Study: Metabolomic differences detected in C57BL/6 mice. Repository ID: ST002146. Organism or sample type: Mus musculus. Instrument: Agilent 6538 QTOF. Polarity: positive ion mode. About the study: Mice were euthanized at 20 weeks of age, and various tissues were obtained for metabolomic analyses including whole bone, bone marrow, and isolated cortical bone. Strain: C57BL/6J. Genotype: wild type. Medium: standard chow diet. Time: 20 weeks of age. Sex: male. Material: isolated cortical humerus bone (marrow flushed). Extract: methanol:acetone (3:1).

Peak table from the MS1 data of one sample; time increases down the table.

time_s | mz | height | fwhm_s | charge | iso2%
243 | 324.234 | 2.3e3 | 22 | - | -
243 | 227.939 | 1.7e3 | 18 | - | -
243 | 686.443 | 1.6e3 | 8 | - | -
243 | 303.868 | 1.5e3 | 11 | - | -
243 | 319.841 | 1.3e3 | 12 | - | -
244 | 374.934 | 7.5e3 | 12 | - | -
244 | 323.033 | 4.0e3 | 15 | - | -
244 | 694.430 | 3.0e3 | 12 | 2 | -
244 | 448.866 | 3.0e3 | 11 | - | -
244 | 595.867 | 2.9e3 | 11 | - | -
244 | 702.417 | 2.8e3 | 12 | - | -
244 | 555.232 | 2.7e3 | 14 | - | -
244 | 450.865 | 2.7e3 | 11 | - | -
244 | 819.387 | 2.6e3 | 8 | - | -
244 | 464.840 | 2.5e3 | 15 | - | -
244 | 413.063 | 2.3e3 | 22 | - | -
244 | 466.836 | 1.9e3 | 12 | - | -
246 | 642.918 | 8.1e3 | 8 | - | -
246 | 537.906 | 7.9e3 | 11 | - | -
246 | 406.881 | 7.5e3 | 14 | - | -
246 | 294.997 | 7.5e3 | 8 | - | -
246 | 392.909 | 6.8e3 | 10 | - | -
246 | 420.012 | 6.5e3 | 7 | - | -
246 | 773.934 | 6.1e3 | 8 | - | -
246 | 441.988 | 6.0e3 | 7 | - | -
246 | 684.904 | 5.2e3 | 8 | - | -
246 | 789.911 | 5.0e3 | 8 | - | -
246 | 497.921 | 4.8e3 | 7 | - | -
246 | 408.882 | 4.4e3 | 11 | - | -
246 | 658.888 | 4.0e3 | 8 | - | -
246 | 547.930 | 3.9e3 | 11 | - | -
246 | 539.900 | 3.8e3 | 10 | - | -
246 | 628.938 | 3.7e3 | 7 | - | -
246 | 611.839 | 3.4e3 | 5 | - | -
246 | 588.985 | 3.3e3 | 5 | - | -
246 | 301.049 | 3.3e3 | 11 | - | -
246 | 758.828 | 3.2e3 | 8 | - | -
246 | 686.899 | 2.9e3 | 7 | - | -
246 | 805.885 | 2.8e3 | 5 | - | -
246 | 668.925 | 2.8e3 | 8 | - | -
